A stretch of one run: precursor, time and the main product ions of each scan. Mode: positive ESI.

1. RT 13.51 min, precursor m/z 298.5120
279.1813 100
159.1438 93
280.0392 93
237.0844 91
239.0556 73
187.0656 69
111.0888 55
175.0844 49
173.0283 49
201.1088 49
280.3381 47
274.2092 38
283.1503 35
211.1213 34

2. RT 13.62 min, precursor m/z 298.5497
227.1049 100
279.1134 89
255.1293 70
171.0725 59
239.1779 48
187.0376 41
251.3030 40
145.1246 38
280.3017 34
185.1080 33
241.1385 32
253.1609 30
199.0218 23
283.0530 22

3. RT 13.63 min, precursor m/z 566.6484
387.2336 100
341.3172 81
387.7215 42
388.2020 37
342.3149 16
388.7234 13
548.4878 11
507.1958 6
386.2676 6
359.2845 5
385.7665 4
415.1223 4
254.0609 4
509.2069 3

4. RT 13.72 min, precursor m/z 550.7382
294.2488 100
300.2644 21
295.3015 17
532.4739 10
533.4987 6
301.3132 6
282.2161 5
296.2522 4
522.4440 3
523.5720 3
505.4696 3

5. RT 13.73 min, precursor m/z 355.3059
309.2264 100
337.1957 82
269.2084 58
295.2066 54
231.0482 51
213.1266 49
255.2022 48
319.2476 42
227.1956 39
185.1108 36
229.1954 35
199.0976 35
256.1972 34
187.1002 32

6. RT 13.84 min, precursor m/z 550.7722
294.2524 100
296.3025 33
295.2197 24
300.2494 14
513.3231 14
532.4171 13
533.4421 9
282.2887 8
507.3573 7
515.3470 7
514.4420 6
297.3362 6
534.2993 6
301.2286 5

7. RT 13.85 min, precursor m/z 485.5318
255.1273 100
467.2626 67
300.1467 64
447.2744 50
175.1155 49
448.2647 46
468.3731 43
380.1159 43
278.1366 42
196.9740 40
216.0015 38
256.1534 36
466.1471 34
311.3677 33

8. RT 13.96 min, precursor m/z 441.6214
423.3333 100
424.3116 60
242.1046 49
422.1888 33
287.1430 30
408.2891 28
397.1334 25
406.3167 24
409.2505 23
235.2128 21
245.0931 21
412.2588 21
383.3022 21
234.1420 21

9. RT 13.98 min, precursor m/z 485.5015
442.3416 100
443.3004 33
466.3324 30
255.1664 13
467.2343 13
465.3606 11
329.2215 10
424.4055 10
468.1425 10
467.4868 9
429.2707 9
311.2298 8
439.2754 7
425.3842 7

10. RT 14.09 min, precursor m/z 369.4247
351.2051 100
323.2500 96
269.1968 71
270.2009 64
227.1615 55
187.1229 43
245.1143 38
203.1648 32
309.2735 32
107.1411 32
307.2559 31
173.1746 29
229.1200 27
352.1857 25

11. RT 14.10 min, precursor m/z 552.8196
296.2578 100
300.3020 20
297.2828 18
282.2313 11
534.3826 5
535.5235 4
477.4122 3

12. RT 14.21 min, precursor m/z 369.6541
351.2363 100
323.2288 94
269.1404 69
229.2361 44
324.2528 42
270.2660 36
245.0368 34
231.1851 29
215.1536 29
161.0780 25
309.2403 23
187.1793 22
227.0448 20
273.0612 20

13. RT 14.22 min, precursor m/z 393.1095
149.0035 100
279.0208 44
166.9812 28
281.1035 25
260.8717 16
149.9903 10
260.2666 8
280.0058 8
259.9513 6
112.9145 5
167.9690 4
375.2640 4
282.1383 3

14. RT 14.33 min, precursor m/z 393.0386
148.9998 100
278.9947 67
268.1125 45
167.0111 26
281.0927 23
269.1634 15
375.2131 12
113.1552 11
260.7244 11
267.1138 11
150.0068 10
309.1490 10
251.1212 9
260.2521 9

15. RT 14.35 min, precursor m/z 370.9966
324.2574 100
351.2386 62
323.2404 47
269.1690 33
270.1766 28
227.2143 20
325.2405 20
245.0701 19
129.0554 19
259.0370 19
309.1884 19
147.1112 17
175.1436 16
255.1559 16

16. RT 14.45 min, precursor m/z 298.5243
153.0503 100
238.9283 99
280.0419 82
214.2405 75
269.1477 70
212.1474 65
203.0843 56
218.9613 46
121.0219 42
213.1769 32
223.1144 27
237.0821 19
167.1826 18
289.3018 16

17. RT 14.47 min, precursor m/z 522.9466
298.3263 100
270.3215 86
299.3431 29
271.3262 10
296.3567 10
349.2249 8
269.1910 6
485.0531 5
350.9965 4
487.4054 4
272.3034 3
396.1832 3
299.0157 3

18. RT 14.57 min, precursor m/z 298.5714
279.1795 100
233.9594 97
268.2001 92
224.0218 19
278.9858 16
241.2086 15
186.0528 13

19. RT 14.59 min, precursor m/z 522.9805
298.3427 100
465.3241 66
270.2657 54
297.1896 29
477.3260 24
505.2944 22
504.4261 18
237.0615 15
521.3491 11
423.3498 10
299.2493 10
506.2801 10
503.4003 9
435.0538 9

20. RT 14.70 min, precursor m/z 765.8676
467.2198 100
507.2430 58
281.1152 17
468.1852 15
508.2807 12
763.4203 11
719.4700 8
747.5109 8
664.2281 7
469.2299 6
409.1392 5
593.3053 5
321.1292 5
468.3376 5

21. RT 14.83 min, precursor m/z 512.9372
255.0851 100
197.0755 12
256.1105 11
213.0427 8
495.3394 8
511.2142 4
448.7432 4
494.3248 3
476.1967 3

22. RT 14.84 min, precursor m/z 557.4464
537.3730 100
537.5855 90
555.2465 55
538.3707 39
431.2913 35
540.4070 35
299.2679 34
311.3476 33
513.3477 32
234.0493 29
541.2717 27
539.5193 27
490.3969 27
319.2267 24

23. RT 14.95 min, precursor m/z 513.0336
255.0766 100
511.2187 88
495.2773 76
477.2979 34
496.2832 31
327.1360 31
391.0401 26
283.1419 23
443.3135 22
216.1560 20
203.1155 20
197.0844 20
494.2860 18
454.3151 17

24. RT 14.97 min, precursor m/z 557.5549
538.4523 100
539.3289 88
371.1747 67
537.5653 61
521.4311 41
541.2485 30
283.2542 24
540.2717 24
429.1172 23
314.1840 21
513.3654 21
298.1849 19
499.5137 18
299.2613 17

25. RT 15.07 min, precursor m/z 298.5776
141.0594 100
281.1226 73
253.0853 62
105.0218 61
248.8698 51
270.1787 51
279.1508 34
226.0220 28
241.2401 25
241.9598 25
145.0911 24
251.9595 23
217.1149 20
213.1472 20

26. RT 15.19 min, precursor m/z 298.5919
282.1782 100
268.3032 48
237.0530 45
263.0530 44
199.2404 44
125.0217 25
270.3344 24
279.1781 22
254.1459 20
176.9264 12
240.1772 6
280.9857 4

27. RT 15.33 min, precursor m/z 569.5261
313.1825 100
371.1709 83
550.4467 82
553.2985 68
551.4255 28
552.3193 27
255.1760 26
535.4016 23
312.3121 22
509.4641 18
314.1982 16
525.4486 15
327.1522 15
514.1899 15

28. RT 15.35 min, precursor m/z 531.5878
513.4410 100
514.4647 46
497.4673 31
515.4398 22
349.1398 13
515.2158 12
471.3515 6
473.2563 6
529.3319 6
481.4415 6
487.3936 5
485.1366 5
515.5904 5
512.3579 4

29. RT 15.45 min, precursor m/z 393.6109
268.1536 100
269.1523 39
267.1388 22
335.2021 14
211.1615 10
199.0776 8
251.1527 8
270.1921 8
309.1732 6
283.2331 6
375.2852 6
253.1661 4
336.2031 4
227.1131 4

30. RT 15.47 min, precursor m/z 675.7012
541.3260 100
419.1332 72
542.3062 25
420.1447 18
263.0894 14
670.4907 9
671.3654 9
654.2715 7
655.2607 5
657.3252 5
285.1373 5
669.8336 5
669.3659 4
264.1060 4

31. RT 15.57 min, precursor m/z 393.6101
268.1418 100
269.1621 38
267.1554 20
335.2166 13
199.1396 8
251.1118 7
211.1125 7
270.2083 5
309.1291 5
375.2967 5
291.1468 4
283.1718 3

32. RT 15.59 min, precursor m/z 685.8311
683.3218 100
371.2332 71
464.0844 57
314.0845 47
372.1827 46
216.0218 38
641.3140 33
311.1782 32
666.0848 31
640.2034 27
629.3652 25
303.0219 25
405.0229 25
361.1587 23

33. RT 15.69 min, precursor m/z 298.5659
280.0959 100
282.3032 92
233.9590 53
156.1783 41
225.0845 40

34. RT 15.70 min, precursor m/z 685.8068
387.2064 100
683.3636 95
429.2612 84
371.1972 34
515.2489 34
667.5452 33
313.0994 31
650.3746 29
430.4509 29
632.2726 29
624.3403 22
378.2719 22
521.1724 21
370.2532 21

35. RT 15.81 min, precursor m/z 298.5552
227.2405 100
296.1547 45
268.1154 37
280.1322 24
253.1469 22
279.9666 17
140.1149 15
251.0827 10

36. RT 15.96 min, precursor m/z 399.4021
299.1202 100
199.0177 81
296.2997 56
311.1979 46
381.1851 45
382.4480 36
380.2278 35
341.2884 32
379.2525 26
298.2631 25
164.2114 25
338.1811 25
271.1677 24
224.9811 23

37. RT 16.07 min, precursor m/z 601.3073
599.3151 100
349.1512 46
318.1560 19
319.2049 16
415.1953 9
583.1806 8
350.1743 7
317.1913 7
581.4139 6
332.2225 6
459.3689 5
545.2723 5
538.4287 4
564.3117 4

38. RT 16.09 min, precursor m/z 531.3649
493.3536 100
511.3822 66
494.3821 27
512.3773 27
529.3286 21
349.1199 20
435.2856 19
515.2485 16
315.1860 15
513.4089 13
317.1532 10
527.2588 9
514.4393 8
473.3173 8

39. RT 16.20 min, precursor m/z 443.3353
261.1090 100
385.2241 97
424.2895 55
441.3191 52
425.2430 51
426.3303 47
309.1986 40
383.2364 35
384.3664 34
399.3139 32
427.2723 31
411.3321 31
311.3105 28
271.2637 25

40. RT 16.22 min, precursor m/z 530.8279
512.4764 100
513.5229 35
493.3120 33
511.3937 27
513.2919 25
349.1407 16
514.5309 11
473.3521 10
482.2729 9
395.2890 8
475.3849 8
494.3970 8
514.2467 8
510.4226 7

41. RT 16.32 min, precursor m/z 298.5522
253.1319 100
270.2924 89
251.9902 87
128.9591 74
268.3347 58
279.0217 51
251.1761 19
109.0481 15
182.0533 8
133.9485 3
270.8860 3

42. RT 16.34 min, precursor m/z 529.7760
511.4202 100
512.3870 56
349.1365 32
510.3026 29
513.5002 22
315.1178 21
485.2715 21
473.2943 20
493.3170 18
525.2070 17
280.1539 17
327.2375 14
511.9926 13
483.1342 13

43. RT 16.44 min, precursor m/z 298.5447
254.0220 100
270.3030 69
282.1780 65
221.0843 50
111.0843 49
268.2404 48
283.2089 37
199.0843 24
215.1141 14
185.9863 8
100.1049 3

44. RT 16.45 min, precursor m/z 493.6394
381.2440 100
382.2422 24
269.0880 16
475.3705 6

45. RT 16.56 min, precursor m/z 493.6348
475.3339 100
381.2326 76
261.1778 38
476.3910 27
243.1973 25
279.1990 20
382.2324 19
269.0280 11
262.1440 9
244.1273 5
313.1766 4
280.2167 4
377.2745 3
477.2987 3

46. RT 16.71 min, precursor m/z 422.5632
336.2402 100
337.2054 37
134.1159 36
148.1023 15
350.2612 14
322.1951 10
351.2740 10
296.2040 7
338.2728 6
377.1666 6
321.1500 6
195.0644 4
135.0673 4
377.3747 3

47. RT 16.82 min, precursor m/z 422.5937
336.2412 100
337.2493 33
134.0798 16
148.1336 13
350.1743 8
322.2546 8
351.2754 7
377.1735 7
338.2073 6
296.1941 6
162.1375 3
364.2357 3

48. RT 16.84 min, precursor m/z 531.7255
515.4919 100
349.1193 90
513.4276 37
485.2726 31
515.0881 31
514.4227 26
451.2722 23
347.1344 16
487.2745 15
411.2401 15
362.8433 15
331.1749 15
471.2729 15
486.2368 14

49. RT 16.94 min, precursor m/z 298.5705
268.2602 100
255.0825 89
271.0216 72
237.0529 71
252.7408 65
176.9907 58
253.1496 52
256.1781 47
253.9902 42
278.1782 40
195.0526 25
152.1964 23
174.1158 21
114.0200 12

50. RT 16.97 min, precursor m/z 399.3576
299.1238 100
311.2460 40
199.1015 37
341.2069 30
147.0077 24
217.0974 20
380.2199 19
383.1363 17
296.2433 16
310.1901 16
342.2560 14
173.9612 14
121.0909 12
283.2104 12

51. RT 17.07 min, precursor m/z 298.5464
268.2985 100
244.0532 49
241.1161 26
296.3336 26
252.8344 21
185.0527 20
250.8121 14
237.2402 14
224.1144 9
250.2405 9
100.0232 9
240.1116 7
213.0835 6
254.2045 5

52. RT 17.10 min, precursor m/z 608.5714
606.3425 100
580.3082 94
355.0194 40
581.2480 28
467.3393 22
354.3499 21
605.3718 20
591.2878 20
590.4115 18
548.4998 15
603.3490 15
564.3657 14
268.9392 13
561.3503 13

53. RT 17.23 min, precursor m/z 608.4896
580.2968 100
581.3467 49
590.4293 42
355.0401 33
467.2787 21
591.4913 20
589.3838 19
481.2586 17
539.3284 14
433.3235 13
494.2661 13
463.3021 12
295.0952 12
570.3347 12

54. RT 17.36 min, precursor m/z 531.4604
514.5144 100
515.4846 42
512.4664 32
513.5546 12
502.5026 7
282.2485 6
280.1705 3
349.2130 3

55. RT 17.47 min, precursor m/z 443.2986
357.0796 100
441.2898 69
261.0927 65
381.3119 63
397.1605 63
385.3095 60
367.1046 60
306.8240 60
149.0535 59
423.3284 57
424.3362 55
399.2820 53
217.1088 49
426.4247 46

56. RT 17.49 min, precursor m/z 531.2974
514.4896 100
349.1217 31
515.4568 25
529.2714 21
512.4097 20
473.3569 19
411.2817 14
282.2150 10
488.2391 10
485.2495 9
475.3336 9
471.2468 8
451.3392 8
487.2863 7

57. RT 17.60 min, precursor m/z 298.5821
229.8343 100
279.9288 96
276.7107 79
198.9654 53
179.1152 42
256.0214 40
279.2095 37
207.1782 34
268.2092 28
250.8485 14
158.2077 12

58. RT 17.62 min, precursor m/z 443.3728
261.0761 100
306.7805 95
385.2543 80
427.3256 56
424.2749 55
311.1897 48
423.3488 44
283.1962 44
397.2714 44
399.2569 42
229.0814 41
329.2561 37
398.2378 32
257.2570 32

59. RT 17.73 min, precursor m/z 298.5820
153.0280 100
273.7093 63
231.0845 49
280.1782 39
113.9591 34
284.2239 26
245.9282 20
252.8977 17
156.9907 15
278.9889 11
226.7723 8
129.1287 4

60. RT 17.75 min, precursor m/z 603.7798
265.2294 100
584.3502 99
599.2661 61
585.3859 56
586.4777 45
437.1260 43
356.2894 39
570.3523 34
559.2977 33
321.2523 31
583.3876 30
303.1768 30
601.2793 29
565.3169 28

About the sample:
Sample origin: Fungi
Mass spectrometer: amaZon X
Preparation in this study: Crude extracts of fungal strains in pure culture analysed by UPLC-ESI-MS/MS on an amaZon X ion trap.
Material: crude extract of pure fungal culture
Setting: root endosphere isolate
Method: UPLC-ESI-MS/MS, amaZon X
Data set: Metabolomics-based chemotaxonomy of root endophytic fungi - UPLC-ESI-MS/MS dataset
